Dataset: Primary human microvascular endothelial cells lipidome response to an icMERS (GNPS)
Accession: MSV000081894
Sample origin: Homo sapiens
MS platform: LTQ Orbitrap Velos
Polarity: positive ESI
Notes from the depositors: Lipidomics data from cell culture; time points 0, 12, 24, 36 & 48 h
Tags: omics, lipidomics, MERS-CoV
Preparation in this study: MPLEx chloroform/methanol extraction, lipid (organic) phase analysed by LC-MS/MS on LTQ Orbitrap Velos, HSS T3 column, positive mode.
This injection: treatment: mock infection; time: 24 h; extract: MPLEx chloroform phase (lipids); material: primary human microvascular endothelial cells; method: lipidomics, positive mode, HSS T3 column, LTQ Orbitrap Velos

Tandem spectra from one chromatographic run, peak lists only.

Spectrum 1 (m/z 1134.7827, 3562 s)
612.649(49)
630.654(600)
648.674(83)
792.790(63)
810.663(56)
954.819(172)
972.101(22)
972.754(98)
1116.850(999)

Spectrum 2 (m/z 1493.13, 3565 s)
605.577(999)
606.575(873)
746.559(594)
747.609(524)

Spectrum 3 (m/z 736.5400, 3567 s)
184.073(999)
185.076(247)
186.077(69)
227.198(20)
266.284(239)
283.260(37)
292.298(37)
294.315(86)
295.319(26)
551.328(36)
607.388(81)
663.448(25)

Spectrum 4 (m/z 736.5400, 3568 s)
184.034(657)
185.082(213)
185.972(49)
228.221(26)
266.307(297)
283.228(130)
284.337(104)
285.302(23)
292.349(52)
294.347(144)
311.334(27)
312.378(61)
448.257(26)
465.418(68)
522.426(25)
551.545(95)
594.651(33)
595.536(68)
607.431(100)
641.260(41)
663.457(999)
664.532(35)
693.726(34)
701.849(36)
718.746(60)
719.648(43)

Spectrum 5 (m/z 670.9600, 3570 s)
269.062(72)
277.310(79)
283.314(261)
284.281(317)
305.041(89)
311.259(361)
313.340(418)
315.100(62)
333.268(76)
334.368(59)
340.283(59)
344.424(67)
354.069(62)
369.432(76)
397.475(183)
411.333(166)
415.957(84)
425.466(220)
426.284(57)
458.030(72)
462.518(92)
497.608(54)
513.456(53)
523.469(528)
542.843(107)
556.750(132)
586.410(174)
596.586(100)
611.546(140)
614.350(999)
615.668(87)
634.710(68)
642.955(71)
652.717(912)
653.763(800)
654.448(142)

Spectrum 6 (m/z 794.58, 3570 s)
184.062(145)
264.254(24)
265.329(22)
390.345(25)
404.305(63)
405.313(66)
406.311(38)
609.711(36)
613.674(68)
614.657(25)
631.683(27)
639.711(24)
653.602(999)
734.703(31)
735.687(26)
750.608(27)
751.606(233)
775.826(20)
776.680(27)

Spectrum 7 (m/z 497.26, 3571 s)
327.077(59)
328.081(126)
329.084(83)
383.140(136)
384.144(467)
385.146(444)
439.202(90)
440.206(738)
441.209(999)

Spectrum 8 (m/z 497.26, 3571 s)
384.253(48)
385.232(35)
439.356(123)
440.350(951)
441.283(999)

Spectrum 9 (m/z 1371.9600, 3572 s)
300.259(22)
356.056(61)
594.274(27)
664.722(44)
682.687(122)
762.853(63)
766.542(26)
787.959(102)
788.814(999)
789.768(82)
790.797(28)
808.989(22)
816.875(83)
841.809(23)
844.799(61)
905.311(94)
948.727(88)
988.989(60)
1006.880(32)
1025.962(91)
1032.234(61)
1152.457(90)
1169.002(428)
1210.160(49)
1329.878(42)
1338.064(22)

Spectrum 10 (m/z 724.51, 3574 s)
311.357(580)
361.300(213)
364.259(999)
605.756(48)
606.703(28)
609.578(21)
663.577(111)
664.641(119)
665.547(351)
667.726(59)
668.706(56)
681.673(45)
705.951(26)
706.758(110)
707.737(36)

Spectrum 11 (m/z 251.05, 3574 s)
70.977(50)
148.911(59)
154.112(27)
167.957(40)
173.067(115)
187.222(36)
193.115(34)
215.170(76)
218.229(59)
233.258(999)

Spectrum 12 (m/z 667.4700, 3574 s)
440.203(21)
441.208(90)
442.211(126)
443.215(62)
496.269(107)
497.271(461)
498.274(999)
499.277(770)
553.334(164)
554.337(645)
555.340(859)
610.402(119)
611.403(311)
667.465(69)

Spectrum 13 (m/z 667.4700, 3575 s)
553.356(21)
554.377(82)
555.396(101)
609.600(73)
610.438(348)
611.418(999)

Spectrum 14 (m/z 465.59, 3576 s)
123.123(37)
125.124(124)
137.179(44)
149.080(68)
153.175(50)
163.145(49)
171.205(51)
177.190(113)
188.020(31)
199.136(45)
200.165(54)
207.134(27)
227.243(45)
294.217(61)
296.729(48)
303.142(37)
304.180(29)
308.352(39)
312.374(53)
325.281(29)
329.122(56)
339.328(103)
353.285(39)
390.204(55)
391.412(29)
405.452(43)
408.480(43)
409.452(34)
418.380(34)
424.693(71)
429.391(229)
430.084(39)
437.529(36)
447.442(999)
448.503(534)
449.531(35)

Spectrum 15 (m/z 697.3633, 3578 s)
305.298(184)
323.332(999)
340.017(277)
678.757(57)
680.256(820)

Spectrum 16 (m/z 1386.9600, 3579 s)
585.491(19)
598.742(20)
712.827(23)
730.499(18)
768.794(6)
842.779(5)
980.822(41)
1009.795(12)
1020.871(95)
1021.948(138)
1183.081(118)
1183.907(76)
1184.810(27)
1289.213(36)
1330.639(15)
1386.943(999)

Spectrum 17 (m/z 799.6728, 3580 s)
184.085(999)
185.048(128)
659.733(34)
757.601(75)
781.797(28)
782.762(152)

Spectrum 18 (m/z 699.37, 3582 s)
305.299(89)
306.378(64)
307.345(56)
323.321(632)
324.324(316)
325.312(356)
339.956(85)
341.048(60)
341.959(172)
680.605(64)
682.167(999)

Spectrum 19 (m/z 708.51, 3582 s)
495.265(175)
551.328(685)
607.391(999)
663.453(505)

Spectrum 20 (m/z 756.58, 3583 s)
95.085(30)
97.101(21)
107.085(23)
109.101(33)
121.101(22)
135.117(21)
184.073(149)
266.283(27)
267.287(39)
283.262(20)
363.289(130)
364.289(210)
365.283(166)
366.268(75)
391.320(526)
392.323(999)
393.326(780)
495.241(24)
615.571(163)
738.570(33)

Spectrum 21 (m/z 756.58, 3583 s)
266.267(31)
267.309(29)
363.395(46)
364.294(777)
365.278(999)
366.258(509)
390.356(33)
391.351(240)
392.347(604)
393.313(566)
394.305(137)
483.459(21)
615.602(747)
737.596(22)
738.661(421)

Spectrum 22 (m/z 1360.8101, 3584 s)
731.409(47)
994.862(999)
995.916(791)
997.053(368)
1156.967(576)
1157.950(583)
1159.015(230)

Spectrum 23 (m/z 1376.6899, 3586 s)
604.916(108)
641.794(134)
713.836(88)
761.057(265)
789.506(88)
791.600(142)
792.611(62)
794.600(53)
798.866(236)
799.800(136)
810.736(195)
812.043(146)
837.847(128)
873.699(228)
885.653(283)
1010.925(999)
1011.921(624)
1013.057(176)
1017.185(82)
1172.044(175)
1173.028(891)
1174.097(453)
1191.634(219)
1218.074(166)
1257.037(245)
1300.000(227)
1341.799(144)
1353.175(121)
1358.976(442)

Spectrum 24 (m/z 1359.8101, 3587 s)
687.638(33)
865.926(55)
994.878(999)
995.946(401)
1156.939(580)
1157.913(262)
1158.598(40)
1257.883(32)

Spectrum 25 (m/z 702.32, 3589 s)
281.263(41)
295.155(31)
309.296(32)
311.320(24)
313.352(65)
326.338(34)
339.263(219)
364.253(999)
390.290(571)
392.389(270)
641.641(50)
643.726(24)
645.593(65)
646.585(61)
683.715(75)
684.641(321)
685.492(155)

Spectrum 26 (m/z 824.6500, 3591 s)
184.013(999)
185.123(25)
454.533(193)
455.517(100)
682.687(24)
683.640(205)
765.627(64)
807.526(24)

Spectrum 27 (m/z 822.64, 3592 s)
184.036(502)
681.625(999)
762.658(75)
763.649(122)

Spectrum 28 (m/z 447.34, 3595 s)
99.104(234)
141.146(877)
149.043(69)
287.731(35)
289.116(999)
307.201(374)

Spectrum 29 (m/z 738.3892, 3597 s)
156.036(60)
184.074(92)
247.026(65)
266.284(999)
267.287(951)
282.326(61)
294.315(288)
295.317(331)
311.292(319)
378.061(78)
539.192(72)
695.507(68)

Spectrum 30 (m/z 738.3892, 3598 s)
184.103(72)
243.164(77)
266.275(999)
269.303(81)
283.353(73)
285.178(81)
294.281(85)
311.359(646)
361.296(103)
364.382(71)
378.336(778)
420.775(69)
435.277(76)
465.554(83)
467.514(136)
482.471(406)
523.518(67)
551.478(105)
583.630(61)
597.713(64)
608.692(91)
614.719(67)
650.801(88)
651.638(170)
657.569(80)
663.431(200)
664.849(122)
665.682(232)
675.817(87)
682.086(191)
694.502(110)
695.578(794)
703.679(261)
720.204(334)
720.906(579)
721.846(286)

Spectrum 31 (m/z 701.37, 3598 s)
184.181(23)
306.343(51)
307.368(122)
323.403(356)
324.334(358)
325.385(693)
326.403(98)
327.407(84)
340.102(24)
342.069(225)
343.013(136)
439.515(24)
447.433(29)
475.575(34)
512.393(21)
538.840(30)
569.848(24)
576.467(30)
584.752(58)
588.866(21)
603.566(53)
612.692(20)
638.769(24)
641.724(139)
642.759(48)
643.637(129)
645.574(176)
659.632(24)
667.431(30)
671.987(29)
673.731(27)
682.815(196)
683.650(644)
684.353(999)
684.954(29)

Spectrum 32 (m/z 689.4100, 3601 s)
577.540(124)
615.625(27)
629.644(66)
631.709(50)
632.605(97)
633.552(999)
653.702(58)
657.637(27)
670.854(76)
671.763(493)
672.761(56)

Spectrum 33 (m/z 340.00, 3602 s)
91.008(19)
95.085(10)
97.101(9)
104.016(24)
105.024(14)
118.991(8)
121.019(27)
124.023(13)
130.991(252)
168.988(12)
196.983(78)
216.989(17)
218.985(36)
230.021(18)
263.011(20)
276.042(324)
309.994(10)
340.004(999)

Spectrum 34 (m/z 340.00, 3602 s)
81.093(45)
104.051(204)
107.114(33)
124.055(66)
125.126(39)
131.109(98)
149.178(63)
152.152(24)
154.991(21)
165.154(31)
177.174(23)
195.179(32)
196.878(89)
214.222(45)
218.967(191)
225.207(33)
230.115(21)
255.288(22)
263.040(281)
276.084(999)
280.235(31)
283.200(49)
297.703(26)
310.352(24)
321.312(89)

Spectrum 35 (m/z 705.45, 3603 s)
184.092(297)
185.151(45)
313.165(70)
314.274(48)
365.291(34)
366.363(53)
367.418(44)
392.355(225)
393.380(292)
394.276(36)
449.443(48)
517.267(36)
519.656(40)
521.472(32)
564.531(327)
573.722(80)
575.400(96)
579.532(30)
589.406(31)
617.784(67)
627.724(30)
629.772(42)
643.815(30)
644.718(54)
645.699(151)
647.761(112)
649.293(184)
659.715(55)
660.794(33)
669.748(185)
670.777(37)
673.678(34)
676.235(47)
686.756(302)
687.815(999)
688.752(84)

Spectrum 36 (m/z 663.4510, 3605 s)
439.202(137)
495.265(999)
551.328(751)
607.390(203)

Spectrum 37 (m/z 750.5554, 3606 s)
184.130(999)
185.085(167)
281.138(52)
336.382(28)
339.972(49)
359.292(33)
361.351(44)
364.310(458)
387.288(248)
390.244(819)
392.389(48)
396.418(78)
495.529(34)
517.383(30)
543.597(29)
550.572(71)
565.628(75)
586.717(38)
595.397(32)
607.680(35)
608.675(29)
609.617(101)
626.709(50)
662.847(98)
663.554(744)
673.726(55)
675.656(58)
689.719(70)
690.852(78)
691.572(48)
694.581(73)
706.543(33)
707.571(135)
715.810(93)
732.640(280)
734.100(36)

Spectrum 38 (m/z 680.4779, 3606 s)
139.058(33)
183.238(23)
265.255(44)
267.335(28)
311.308(999)
340.185(36)
438.391(23)
476.212(24)
479.398(40)
488.684(23)
536.591(47)
537.395(55)
539.503(21)
589.761(25)
593.860(31)
605.129(38)
617.721(81)
623.658(27)
624.613(182)
626.766(42)
627.782(119)
635.610(33)
644.818(109)
645.795(110)
648.786(24)
650.815(24)
652.730(43)
661.027(34)
661.692(30)
662.876(646)
663.655(799)
664.302(41)

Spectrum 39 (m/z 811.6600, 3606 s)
184.072(999)
185.073(25)
628.596(21)
670.617(216)
751.636(112)
752.617(106)
793.723(155)

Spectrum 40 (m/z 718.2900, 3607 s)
184.096(552)
339.418(30)
365.294(31)
378.326(51)
379.281(88)
380.302(30)
392.352(22)
393.426(45)
478.441(31)
577.587(999)
661.571(43)
662.546(44)
699.732(201)
700.702(172)
